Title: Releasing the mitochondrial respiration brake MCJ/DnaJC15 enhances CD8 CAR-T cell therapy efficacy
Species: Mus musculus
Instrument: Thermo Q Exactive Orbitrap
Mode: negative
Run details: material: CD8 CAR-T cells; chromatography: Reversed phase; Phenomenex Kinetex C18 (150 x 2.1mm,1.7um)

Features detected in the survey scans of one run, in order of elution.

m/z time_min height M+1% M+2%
161.046 2.93 8.0e4 - -
78.919 2.94 4.4e5 - -
127.948 2.94 8.4e4 - -
369.269 2.94 8.4e4 - -
259.119 2.95 7.2e4 - -
371.138 2.95 5.9e4 - -
249.078 2.96 1.3e5 - -
160.937 2.96 9.6e4 - -
763.157 2.96 8.2e4 - -
119.933 2.96 7.5e4 - -
171.139 2.96 6.8e4 - -
687.141 2.96 1.8e5 67 -
93.824 2.96 6.6e4 - -
241.057 2.96 6.2e4 - -
375.310 2.96 1.4e5 - -
381.338 2.96 9.1e4 - -
818.592 2.96 8.9e4 - -
578.346 2.96 8.2e4 - -
173.118 2.96 7.7e4 - -
725.532 2.96 6.3e4 - -
207.012 2.96 5.8e4 - -
537.383 2.97 4.5e5 - -
267.233 2.97 2.1e5 - -
523.364 2.97 1.5e5 - -
536.406 2.97 8.7e4 - -
365.280 2.97 8.1e4 - -
341.196 2.97 7.9e4 - -
690.139 2.97 7.5e4 - -
273.134 2.97 6.8e4 - -
886.509 2.97 6.7e4 - -
823.549 2.97 6.6e4 - -
240.077 2.97 6.1e4 - -
309.174 2.97 1.6e5 - -
389.331 2.97 1.2e5 - -
839.556 2.97 7.9e4 - -
207.106 2.98 1.7e5 - -
83.025 2.98 8.6e4 - -
301.121 2.98 7.2e4 - -
430.108 2.98 6.1e4 - -
245.103 2.98 6.1e4 - -
912.568 2.98 6.0e4 - -
93.021 2.98 1.5e5 - -
279.164 2.98 6.3e4 - -
904.518 2.98 6.1e4 - -
515.332 2.99 1.1e5 - -
538.383 2.99 9.9e4 - -
181.051 2.99 7.1e4 - -
343.267 2.99 7.0e4 - -
512.290 2.99 6.2e4 - -
367.269 2.99 2.2e5 - -
514.339 2.99 1.4e5 - -
654.461 2.99 7.2e4 - -
459.351 2.99 6.7e4 - -
267.144 2.99 6.5e4 - -
227.129 2.99 6.0e4 - -
115.004 3.00 1.3e5 - -
707.510 3.00 9.0e4 - -
247.134 3.00 7.1e4 - -
764.524 3.00 7.1e4 - -
516.391 3.00 1.9e5 - -
588.342 3.00 1.3e5 - -
331.264 3.00 1.1e5 - -
281.139 3.00 1.1e5 - -
693.495 3.00 1.1e5 - -
137.941 3.00 9.4e4 - -
701.594 3.00 8.9e4 - -
371.138 3.00 8.2e4 - -
389.274 3.00 7.4e4 - -
532.300 3.00 7.2e4 - -
321.174 3.00 7.1e4 - -
98.025 3.00 6.3e4 - -
531.306 3.00 6.0e4 - -
835.497 3.00 5.9e4 - -
140.986 3.00 5.9e4 - -
513.335 3.01 2.7e5 - -
521.385 3.01 2.0e5 - -
499.337 3.01 1.2e5 - -
365.249 3.01 1.2e5 - -
79.030 3.01 1.1e5 - -
585.360 3.01 9.9e4 - -
700.528 3.01 9.2e4 - -
870.514 3.01 9.1e4 - -
136.893 3.01 7.7e4 - -
597.529 3.01 6.6e4 - -
352.207 3.01 6.6e4 - -
145.087 3.01 6.3e4 - -
389.294 3.01 2.8e5 - -
129.019 3.01 1.4e5 - -
683.466 3.01 1.2e5 - -
249.150 3.01 7.6e4 - -
679.547 3.01 5.9e4 - -
540.354 3.01 8.8e4 - -
546.320 3.01 8.7e4 - -
155.035 3.01 7.7e4 - -
183.066 3.01 6.9e4 - -
498.344 3.02 1.4e5 - -
628.339 3.02 9.1e4 - -
522.389 3.02 8.3e4 - -
802.488 3.02 7.2e4 - -
321.211 3.02 5.9e4 - -
126.905 3.02 1.6e5 - -
292.203 3.03 1.0e5 - -
497.340 3.03 4.0e5 - -
462.367 3.03 1.5e5 - -
257.139 3.03 7.6e4 - -
112.955 3.03 7.6e4 - -
369.268 3.04 9.7e4 - -
199.134 3.04 7.4e4 - -
332.174 3.04 7.1e4 - -
207.012 3.04 6.1e4 - -
207.106 3.04 1.7e5 - -
643.598 3.04 1.0e5 - -
585.109 3.04 9.6e4 - -
617.483 3.04 6.1e4 - -
169.051 3.04 6.1e4 - -
115.076 3.04 5.9e4 - -
135.971 3.05 4.2e5 - -
389.293 3.05 2.9e5 - -
375.278 3.05 1.1e5 - -
97.328 3.05 1.1e5 - -
193.123 3.05 9.1e4 - -
313.302 3.05 8.7e4 - -
341.270 3.05 8.2e4 - -
507.369 3.05 8.0e4 - -
442.266 3.05 7.4e4 - -
593.140 3.05 6.7e4 - -
804.576 3.05 6.6e4 - -
229.145 3.05 6.4e4 - -
461.364 3.05 3.6e5 - -
583.112 3.05 1.5e5 - -
473.403 3.05 8.9e4 - -
367.215 3.05 7.6e4 - -
83.025 3.05 7.3e4 - -
813.512 3.05 6.8e4 - -
211.061 3.05 6.4e4 - -
624.352 3.05 6.2e4 - -
407.283 3.05 6.1e4 - -
794.498 3.06 8.8e4 - -
536.406 3.06 7.3e4 - -
539.103 3.06 6.5e4 - -
306.197 3.06 6.3e4 - -
131.035 3.06 5.8e4 - -
259.119 3.06 7.8e4 - -
923.533 3.06 7.5e4 - -
98.025 3.06 5.8e4 - -
357.301 3.07 1.0e5 - -
134.897 3.07 7.3e4 - -
584.112 3.07 6.3e4 - -
211.134 3.07 5.9e4 - -
642.594 3.07 4.4e5 - -
347.272 3.07 1.0e5 - -
626.383 3.07 7.7e4 - -
146.912 3.07 6.9e4 - -
636.388 3.07 6.7e4 - -
617.500 3.07 6.5e4 - -
731.436 3.07 6.3e4 - -
785.688 3.08 1.2e5 - -
153.092 3.08 6.1e4 - -
521.397 3.09 6.6e4 - -
337.311 3.09 2.5e5 26 -
160.937 3.09 1.3e5 - -
242.176 3.09 7.2e4 - -
485.271 3.10 4.2e5 - -
393.296 3.10 3.0e5 - -
97.328 3.10 1.1e5 - -
303.233 3.10 1.0e5 - -
294.183 3.10 6.9e4 - -
227.093 3.10 7.2e4 - -
227.129 3.10 6.9e4 - -
257.139 3.10 6.3e4 - -
700.529 3.10 5.8e4 - -
105.038 3.10 1.4e5 - -
662.144 3.10 1.1e5 - -
762.160 3.10 7.7e4 77 -
139.040 3.10 6.9e4 - -
327.094 3.11 8.7e4 - -
283.068 3.11 7.5e4 - -
442.266 3.11 6.3e4 - -
255.223 3.11 1.9e5 - -
337.236 3.11 1.7e5 - -
240.059 3.11 1.0e5 - -
263.129 3.11 9.5e4 - -
118.933 3.12 4.4e5 - -
137.892 3.12 1.7e5 - -
183.066 3.12 7.6e4 - -
179.056 3.12 7.1e4 - -
789.592 3.12 5.8e4 - -
301.238 3.12 4.2e5 - -
661.143 3.12 2.1e5 - -
291.210 3.12 1.4e5 - -
660.147 3.13 1.6e5 - -
83.025 3.13 1.1e5 - -
512.290 3.13 6.4e4 - -
788.524 3.13 6.0e4 - -
352.224 3.13 5.9e4 - -
126.965 3.13 5.6e5 - -
367.271 3.13 1.4e5 - -
588.528 3.13 7.7e4 - -
313.192 3.13 6.7e4 - -
293.207 3.13 6.2e4 - -
729.626 3.14 6.0e5 52 20
511.473 3.14 4.2e5 34 -
690.139 3.14 6.8e4 - -
138.020 3.14 6.4e4 - -
341.196 3.14 6.0e4 - -
514.359 3.14 5.8e4 - -
561.438 3.14 4.3e5 46 -
351.221 3.14 4.2e5 - -
659.146 3.14 3.7e5 - -
65.059 3.14 3.6e5 - -
495.318 3.14 1.7e5 37 -
763.176 3.14 1.1e5 69 75
65.170 3.14 1.1e5 - -
663.506 3.14 7.5e4 - -
421.227 3.14 6.2e4 - -
727.548 3.14 5.9e4 - -
687.141 3.14 1.8e5 - -
513.366 3.14 1.5e5 - -
688.141 3.14 1.3e5 - -
514.339 3.14 8.7e4 - -
395.353 3.14 8.1e4 - -
297.047 3.14 7.5e4 - -
201.077 3.14 7.3e4 - -
134.897 3.14 7.2e4 - -
79.957 3.14 6.9e4 - -
630.378 3.14 6.3e4 - -
419.338 3.14 6.3e4 - -
870.513 3.14 6.1e4 - -
323.220 3.15 1.1e5 - -
503.127 3.15 8.2e4 - -
751.547 3.15 8.0e4 - -
429.213 3.15 7.3e4 - -
794.498 3.15 7.1e4 - -
365.249 3.15 1.1e5 - -
79.030 3.15 9.9e4 - -
590.338 3.15 8.3e4 - -
532.299 3.15 8.3e4 - -
766.174 3.15 8.2e4 - -
269.249 3.15 7.2e4 - -
146.035 3.15 6.1e4 - -
155.866 3.16 6.4e4 - -
403.289 3.16 5.9e4 - -
80.917 3.17 4.3e5 - -
369.268 3.17 1.1e5 - -
523.364 3.17 6.8e4 - -
689.138 3.17 1.1e5 - -
394.299 3.17 1.1e5 - -
261.985 3.17 9.6e4 - -
97.328 3.17 8.9e4 - -
626.383 3.17 7.1e4 - -
257.103 3.17 7.0e4 - -
227.093 3.17 6.8e4 - -
193.123 3.17 6.7e4 - -
488.271 3.17 6.0e4 - -
611.544 3.18 3.3e5 47 -
389.292 3.18 2.2e5 - -
161.046 3.18 7.6e4 - -
134.897 3.18 7.3e4 - -
366.217 3.18 6.7e4 - -
819.500 3.18 6.5e4 - -
317.116 3.18 5.9e4 - -
325.311 3.19 2.1e5 - -
474.388 3.19 1.7e5 - -
201.957 3.19 1.3e5 - -
445.372 3.19 6.5e4 - -
454.274 3.19 6.5e4 - -
118.933 3.19 5.0e5 - -
160.937 3.19 1.4e5 - -
292.203 3.19 9.0e4 - -
66.010 3.19 8.9e4 - -
442.266 3.19 6.2e4 - -
521.397 3.19 8.0e4 - -
389.331 3.20 9.0e4 - -
367.270 3.20 2.0e5 - -
369.268 3.20 1.1e5 - -
365.249 3.20 1.0e5 - -
784.514 3.20 6.5e4 - -
71.014 3.20 6.3e4 - -
923.532 3.20 6.1e4 - -
207.106 3.21 1.9e5 - -
468.290 3.21 7.2e4 - -
429.214 3.21 6.9e4 - -
171.066 3.21 6.8e4 - -
267.144 3.21 6.8e4 - -
171.139 3.21 6.6e4 - -
545.406 3.21 6.5e4 - -
193.123 3.21 6.5e4 - -
377.299 3.21 2.7e5 - -
218.852 3.21 7.5e4 - -
566.347 3.21 7.3e4 - -
844.607 3.21 6.0e4 - -
330.292 3.22 8.8e4 - -
564.331 3.22 6.1e4 - -
617.482 3.22 7.9e4 - -
446.171 3.22 7.8e4 - -
95.976 3.23 6.7e4 - -
700.529 3.23 6.4e4 - -
403.289 3.24 7.2e4 - -
287.994 3.24 6.0e4 - -
389.293 3.24 1.9e5 - -
645.130 3.24 1.3e5 - -
515.282 3.24 1.0e5 - -
229.067 3.24 9.0e4 - -
647.128 3.24 7.6e4 - -
97.981 3.24 6.4e4 - -
344.170 3.24 6.1e4 - -
233.155 3.24 5.9e4 - -
404.328 3.25 7.4e4 - -
557.321 3.25 6.0e4 - -
112.986 3.25 6.3e5 - -
160.937 3.25 1.6e5 - -
762.160 3.25 8.3e4 - -
98.025 3.25 6.1e4 - -
114.949 3.26 2.0e5 - -
134.897 3.27 6.4e4 - -
363.327 3.28 1.2e5 - -
137.987 3.28 6.7e4 - -
531.305 3.28 6.3e4 - -
538.377 3.28 7.8e4 - -
160.937 3.28 1.6e5 - -
207.106 3.28 1.4e5 - -
139.040 3.28 7.3e4 - -
80.917 3.29 4.0e5 - -
779.116 3.30 1.2e5 - -
375.278 3.30 9.6e4 - -
751.546 3.30 7.5e4 - -
794.498 3.30 7.3e4 - -
743.139 3.30 7.0e4 - -
731.436 3.30 6.9e4 - -
818.591 3.30 6.7e4 - -
297.134 3.30 6.1e4 - -
393.278 3.30 3.7e5 24 32
417.322 3.30 2.4e5 - -
367.269 3.30 2.0e5 - -
487.268 3.30 1.7e5 39 -
403.306 3.30 1.4e5 - -
486.273 3.30 1.4e5 - -
571.325 3.30 1.4e5 - -
570.331 3.30 1.3e5 - -
241.108 3.30 1.2e5 - -
630.487 3.30 8.3e4 - -
97.328 3.30 8.2e4 - -
316.258 3.30 6.6e4 - -
781.114 3.30 6.2e4 - -
213.150 3.30 6.1e4 - -
785.670 3.30 6.0e4 - -
242.176 3.30 5.9e4 - -
87.009 3.31 3.0e5 - -
194.906 3.31 1.7e5 - -
297.280 3.31 6.0e4 - -
248.973 3.31 5.9e4 - -
411.234 3.31 5.8e4 - -
792.531 3.31 5.8e4 - -
418.326 3.32 7.5e4 - -
617.482 3.32 6.6e4 - -
600.548 3.32 6.6e4 - -
134.897 3.32 1.0e5 - -
375.312 3.32 6.9e4 - -
213.113 3.32 6.1e4 - -
276.054 3.33 7.8e4 - -
536.406 3.33 7.2e4 - -
369.268 3.33 7.7e4 - -
429.108 3.33 5.9e4 - -
146.912 3.34 9.7e4 - -
199.061 3.34 6.5e4 - -
80.975 3.35 1.7e5 - -
365.249 3.35 9.8e4 - -
261.057 3.35 5.9e4 - -
377.299 3.36 2.6e5 - -
367.269 3.36 1.8e5 - -
255.088 3.36 1.5e5 - -
97.328 3.36 7.6e4 - -
742.539 3.36 7.4e4 - -
156.945 3.36 3.1e5 - -
341.196 3.36 6.6e4 - -
142.981 3.36 6.4e4 - -
923.532 3.36 6.1e4 - -
389.296 3.37 1.3e5 - -
153.869 3.37 9.9e4 - -
365.250 3.37 9.5e4 - -
837.511 3.37 8.5e4 - -
822.649 3.37 7.4e4 - -
655.456 3.37 6.4e4 - -
514.359 3.37 6.1e4 - -
541.334 3.37 6.7e4 - -
94.981 3.37 1.7e5 - -
379.244 3.37 6.3e4 - -
138.020 3.37 6.0e4 - -
151.040 3.37 5.9e4 - -
369.268 3.38 8.2e4 - -
513.336 3.38 7.5e4 - -
566.347 3.38 7.4e4 - -
263.129 3.38 6.8e4 - -
321.174 3.38 6.3e4 - -
269.249 3.38 4.7e5 21 -
87.009 3.38 3.0e5 - -
161.914 3.38 2.6e5 - -
97.328 3.38 7.2e4 - -
404.328 3.38 6.7e4 - -
599.544 3.39 1.3e5 - -
